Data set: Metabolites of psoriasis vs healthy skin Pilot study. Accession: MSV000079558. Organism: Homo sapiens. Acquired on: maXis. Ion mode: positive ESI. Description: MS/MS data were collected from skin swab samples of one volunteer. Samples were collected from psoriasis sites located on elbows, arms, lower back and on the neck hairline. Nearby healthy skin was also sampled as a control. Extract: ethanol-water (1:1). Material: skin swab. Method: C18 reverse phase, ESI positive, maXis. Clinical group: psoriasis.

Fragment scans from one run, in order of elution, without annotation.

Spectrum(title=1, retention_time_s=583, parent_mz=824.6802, moz=np.array([144.114, 158.967, 184.906, 216.925, 218.912, 229.156, 241.210, 255.229, 269.248, 270.244, 283.265, 319.143, 415.280, 434.257, 571.347, 650.315, 736.280, 809.561, 820.532, 821.579, 822.577, 824.679]), h=np.array([0.312, 0.250, 0.346, 0.250, 0.289, 0.264, 0.279, 0.332, 1.000, 0.692, 0.914, 0.279, 0.250, 0.303, 0.255, 0.312, 0.274, 0.255, 0.264, 0.476, 0.312, 0.860]))

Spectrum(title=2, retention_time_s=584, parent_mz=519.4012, moz=np.array([80.947, 127.117, 128.956, 178.903, 190.902, 243.850, 251.250, 263.163, 264.171, 264.177, 268.259, 286.845, 296.038, 309.675, 328.252, 348.876, 355.289, 377.265, 485.366, 516.375, 517.394, 519.400]), h=np.array([0.182, 0.168, 0.182, 0.178, 0.322, 0.195, 0.212, 1.000, 0.188, 0.226, 0.216, 0.199, 0.233, 0.182, 0.185, 0.185, 0.144, 0.144, 0.205, 0.195, 0.195, 0.706]))

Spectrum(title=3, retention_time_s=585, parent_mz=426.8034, moz=np.array([90.978, 95.047, 113.098, 120.988, 173.078, 216.925, 243.763, 252.883, 261.901, 281.116, 288.912, 308.927, 310.834, 315.156, 341.247, 361.831, 368.234, 369.189, 381.432, 424.405, 424.478, 425.293]), h=np.array([1.000, 0.307, 0.402, 0.354, 0.402, 0.331, 0.488, 0.346, 0.425, 0.433, 0.323, 0.457, 0.307, 0.346, 0.331, 0.362, 0.339, 0.386, 0.323, 0.331, 0.472, 0.378]))

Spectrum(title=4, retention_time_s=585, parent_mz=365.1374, moz=np.array([91.064, 158.962, 182.895, 184.890, 185.885, 226.951, 252.901, 263.131, 296.069, 298.880, 298.925, 317.724, 318.912, 342.961, 347.296, 363.224, 365.135]), h=np.array([0.357, 0.531, 0.388, 0.602, 0.643, 1.000, 0.428, 0.653, 0.479, 0.377, 0.684, 0.663, 0.143, 0.449, 0.551, 0.459, 0.918]))

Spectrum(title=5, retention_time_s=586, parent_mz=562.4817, moz=np.array([90.976, 158.961, 171.135, 192.900, 193.121, 223.878, 312.273, 342.769, 369.785, 371.155, 378.274, 401.748, 496.385, 498.411, 516.692, 547.682, 559.496, 559.891, 560.507, 560.602, 560.852, 562.476]), h=np.array([0.181, 0.231, 0.192, 0.165, 0.388, 0.165, 0.261, 0.204, 0.177, 0.177, 0.212, 0.254, 0.208, 0.177, 0.169, 0.192, 0.173, 0.204, 0.192, 0.173, 0.227, 1.000]))

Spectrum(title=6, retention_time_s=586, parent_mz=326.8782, moz=np.array([90.977, 119.104, 147.014, 149.109, 158.963, 161.137, 176.862, 177.131, 192.870, 202.117, 213.016, 228.894, 230.907, 235.897, 239.880, 251.915, 261.892, 279.898, 283.176, 283.926, 325.158, 325.227]), h=np.array([1.000, 0.527, 0.465, 0.417, 0.788, 0.276, 0.268, 0.339, 0.331, 0.378, 0.339, 0.465, 0.323, 0.402, 0.449, 0.394, 0.457, 0.268, 0.283, 0.276, 0.378, 0.307]))

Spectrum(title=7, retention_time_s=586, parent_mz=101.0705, moz=np.array([77.583, 101.071]), h=np.array([0.323, 1.000]))

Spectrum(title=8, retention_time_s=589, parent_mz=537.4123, moz=np.array([127.150, 165.096, 200.951, 203.178, 205.112, 227.948, 234.894, 238.258, 272.258, 282.281, 293.830, 312.828, 363.781, 369.789, 398.369, 432.086, 449.236, 463.557, 504.314, 521.472, 534.475, 537.412]), h=np.array([0.303, 0.276, 0.346, 0.308, 0.270, 0.254, 0.270, 0.308, 0.281, 0.249, 0.330, 0.292, 0.286, 0.341, 0.260, 0.281, 0.254, 0.362, 0.319, 0.276, 0.546, 1.000]))

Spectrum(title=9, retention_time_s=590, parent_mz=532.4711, moz=np.array([80.947, 158.965, 226.953, 253.116, 258.013, 274.846, 283.267, 294.942, 296.861, 307.915, 315.192, 326.896, 352.806, 366.920, 393.019, 407.311, 416.789, 529.369, 530.302, 530.371, 530.897, 532.470]), h=np.array([0.144, 0.090, 0.456, 0.151, 0.117, 0.117, 0.112, 0.146, 0.144, 0.161, 0.093, 0.105, 0.168, 0.098, 0.105, 0.100, 0.102, 0.122, 0.156, 0.139, 0.129, 1.000]))

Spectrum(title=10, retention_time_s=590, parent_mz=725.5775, moz=np.array([107.085, 163.156, 177.108, 215.146, 215.178, 216.924, 255.214, 278.228, 327.206, 352.797, 377.258, 381.350, 386.875, 438.286, 552.737, 563.385, 621.418, 660.464, 718.156, 723.577, 723.740, 725.581]), h=np.array([0.213, 0.240, 0.233, 0.267, 0.233, 0.411, 0.337, 0.217, 0.380, 0.233, 0.217, 0.310, 0.337, 0.225, 0.264, 0.237, 0.229, 0.279, 0.221, 0.710, 0.500, 1.000]))

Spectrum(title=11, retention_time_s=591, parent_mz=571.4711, moz=np.array([109.098, 163.112, 165.116, 211.155, 233.121, 261.149, 300.795, 343.097, 352.802, 386.379, 393.354, 411.284, 411.364, 411.410, 412.366, 413.371, 414.390, 423.730, 469.387, 527.883, 537.007, 537.993]), h=np.array([0.064, 0.105, 0.056, 0.074, 0.054, 0.055, 0.052, 0.065, 0.061, 0.062, 0.060, 0.057, 1.000, 0.115, 0.340, 0.091, 0.066, 0.054, 0.063, 0.054, 0.082, 0.085]))

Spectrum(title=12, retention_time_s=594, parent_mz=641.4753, moz=np.array([90.973, 184.893, 189.043, 195.065, 201.950, 216.922, 226.952, 269.261, 275.221, 281.273, 317.047, 320.821, 335.215, 352.898, 392.478, 437.278, 503.729, 509.115, 601.573, 620.422, 626.472, 641.474]), h=np.array([0.043, 0.045, 0.056, 0.054, 0.054, 0.047, 0.089, 0.047, 0.044, 0.059, 0.051, 0.048, 0.052, 0.044, 0.050, 0.044, 0.052, 0.044, 0.048, 0.046, 0.059, 1.000]))

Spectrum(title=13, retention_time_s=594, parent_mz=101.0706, moz=np.array([98.010, 101.071]), h=np.array([0.193, 1.000]))

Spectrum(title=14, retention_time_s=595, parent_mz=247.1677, moz=np.array([80.946, 83.064, 107.930, 109.077, 124.085, 126.045, 185.886, 189.079, 189.114, 189.820, 190.050, 204.137, 207.124, 217.150, 245.155, 247.164]), h=np.array([0.257, 0.454, 0.474, 0.342, 1.000, 0.164, 0.197, 0.408, 0.434, 0.368, 0.164, 0.401, 0.250, 0.276, 0.349, 0.671]))

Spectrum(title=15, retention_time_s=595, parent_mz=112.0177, moz=np.array([88.006, 89.003, 97.011]), h=np.array([0.694, 1.000, 0.972]))

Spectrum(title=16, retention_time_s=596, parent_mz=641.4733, moz=np.array([133.082, 158.967, 171.031, 201.958, 226.948, 242.842, 252.880, 261.136, 273.956, 300.867, 334.822, 336.920, 352.835, 402.797, 514.792, 556.876, 583.442, 586.924, 616.329, 622.562, 639.530, 641.473]), h=np.array([0.170, 0.103, 0.198, 0.170, 0.173, 0.114, 0.145, 0.123, 0.103, 0.111, 0.161, 0.103, 0.212, 0.114, 0.123, 0.134, 0.117, 0.145, 0.136, 0.173, 0.148, 1.000]))

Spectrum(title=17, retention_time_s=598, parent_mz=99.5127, moz=np.array([76.933, 79.018, 88.005, 88.023, 89.001, 89.022, 92.950, 93.921, 97.010, 97.029, 98.007]), h=np.array([0.099, 0.363, 0.433, 1.000, 0.070, 0.080, 0.077, 0.060, 0.927, 0.456, 0.436]))

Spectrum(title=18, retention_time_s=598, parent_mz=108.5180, moz=np.array([86.029, 86.966, 87.003, 88.004, 88.025, 89.006, 89.127, 89.964, 90.945, 96.008, 97.009, 98.014, 99.050, 100.013, 101.004, 103.896, 105.011, 106.016]), h=np.array([0.389, 0.368, 0.326, 0.411, 0.358, 0.600, 0.353, 0.237, 0.232, 0.526, 0.200, 1.000, 0.363, 0.616, 0.284, 0.200, 0.416, 0.321]))

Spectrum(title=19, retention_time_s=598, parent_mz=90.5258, moz=np.array([79.018, 86.027, 88.022, 89.001]), h=np.array([0.690, 0.076, 1.000, 0.071]))

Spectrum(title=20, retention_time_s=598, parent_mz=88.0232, moz=np.array([78.999, 79.018, 88.022]), h=np.array([0.410, 0.558, 1.000]))

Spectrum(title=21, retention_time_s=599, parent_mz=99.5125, moz=np.array([76.933, 78.000, 79.018, 87.004, 87.987, 88.002, 88.023, 89.001, 89.023, 96.010, 97.009, 97.029, 98.005]), h=np.array([0.110, 0.102, 0.536, 0.353, 0.124, 0.275, 1.000, 0.124, 0.165, 0.385, 0.926, 0.468, 0.285]))

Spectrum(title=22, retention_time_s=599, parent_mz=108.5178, moz=np.array([77.997, 83.041, 83.099, 86.009, 87.003, 90.948, 96.008, 97.011, 98.014, 99.010, 100.939, 101.012, 105.011, 106.014]), h=np.array([0.147, 0.103, 0.063, 0.149, 0.801, 0.492, 0.295, 0.085, 1.000, 0.125, 0.136, 0.166, 0.306, 0.090]))

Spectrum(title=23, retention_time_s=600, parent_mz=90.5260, moz=np.array([79.019, 87.005, 88.023, 89.001]), h=np.array([0.205, 0.193, 1.000, 0.191]))

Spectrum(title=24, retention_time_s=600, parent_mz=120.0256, moz=np.array([84.958, 101.986, 102.012, 102.967, 109.015, 111.017, 112.016, 112.980, 113.967, 114.993, 116.974, 117.955, 118.035, 120.025]), h=np.array([1.000, 0.246, 0.279, 0.470, 0.237, 0.349, 0.679, 0.284, 0.354, 0.270, 0.228, 0.200, 0.372, 0.223]))
